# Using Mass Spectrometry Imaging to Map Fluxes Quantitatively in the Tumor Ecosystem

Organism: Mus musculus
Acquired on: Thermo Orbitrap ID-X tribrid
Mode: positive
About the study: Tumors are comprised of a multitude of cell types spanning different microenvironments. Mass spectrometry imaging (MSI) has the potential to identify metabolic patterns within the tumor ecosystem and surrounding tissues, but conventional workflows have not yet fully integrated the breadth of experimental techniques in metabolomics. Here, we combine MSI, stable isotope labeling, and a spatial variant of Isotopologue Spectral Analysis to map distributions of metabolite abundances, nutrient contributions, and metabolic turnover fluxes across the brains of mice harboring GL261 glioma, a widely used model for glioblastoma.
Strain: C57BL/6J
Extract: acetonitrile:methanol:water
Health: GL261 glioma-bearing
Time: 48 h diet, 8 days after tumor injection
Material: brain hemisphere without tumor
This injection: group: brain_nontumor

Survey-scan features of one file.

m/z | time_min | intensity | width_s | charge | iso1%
79.042 | 10.65 | 5.7e4 | 27 | 1 | 6
74.096 | 10.91 | 8.8e4 | 22 | - | -
198.953 | 11.07 | 1.6e5 | 20 | - | -
146.980 | 11.10 | 7.8e4 | 26 | - | -
92.037 | 11.13 | 1.7e5 | 16 | - | -
122.096 | 11.13 | 8.9e4 | 18 | - | -
176.971 | 11.23 | 1.2e6 | 28 | - | -
158.961 | 11.30 | 1.0e5 | 28 | - | -
122.096 | 11.30 | 8.8e4 | 10 | 1 | 8
92.037 | 11.33 | 1.8e5 | 22 | 1 | 4
79.042 | 11.33 | 5.3e4 | 39 | - | -
144.982 | 11.36 | 1.8e5 | 88 | - | -
146.980 | 11.36 | 9.0e4 | 37 | - | -
74.096 | 11.43 | 8.8e4 | 51 | - | -
175.119 | 11.46 | 9.8e4 | 14 | 1 | 5
176.971 | 11.53 | 1.3e6 | 20 | 1 | 1
374.917 | 11.53 | 7.2e4 | 288 | - | -
92.037 | 11.63 | 1.6e5 | 24 | 1 | 4
158.961 | 11.63 | 1.1e5 | 16 | - | -
158.961 | 11.86 | 1.2e5 | 41 | - | -
176.971 | 11.99 | 1.2e6 | 8 | - | -
176.971 | 12.15 | 1.3e6 | 18 | - | -
122.096 | 12.18 | 9.4e4 | 45 | - | -
146.980 | 12.18 | 6.4e4 | 29 | - | -
92.037 | 12.31 | 1.3e5 | 70 | 1 | 4
212.092 | 12.38 | 6.7e4 | 16 | - | -
176.971 | 12.48 | 1.3e6 | 12 | 1 | 1
158.961 | 12.48 | 1.0e5 | 20 | - | -
74.096 | 12.48 | 8.7e4 | 23 | - | -
212.092 | 12.58 | 8.4e4 | 16 | - | -
144.982 | 12.61 | 2.0e5 | 27 | - | -
146.980 | 12.64 | 9.0e4 | 49 | - | -
176.971 | 12.71 | 1.2e6 | 25 | - | -
144.982 | 12.77 | 2.0e5 | 33 | 1 | 3
122.096 | 12.77 | 7.9e4 | 45 | - | -
74.096 | 12.77 | 7.7e4 | 41 | - | -
212.095 | 12.80 | 6.5e5 | 98 | 1 | 6
158.961 | 12.84 | 9.1e4 | 23 | - | -
198.953 | 12.93 | 2.3e5 | 104 | - | -
122.096 | 12.93 | 6.2e4 | 14 | 1 | 7
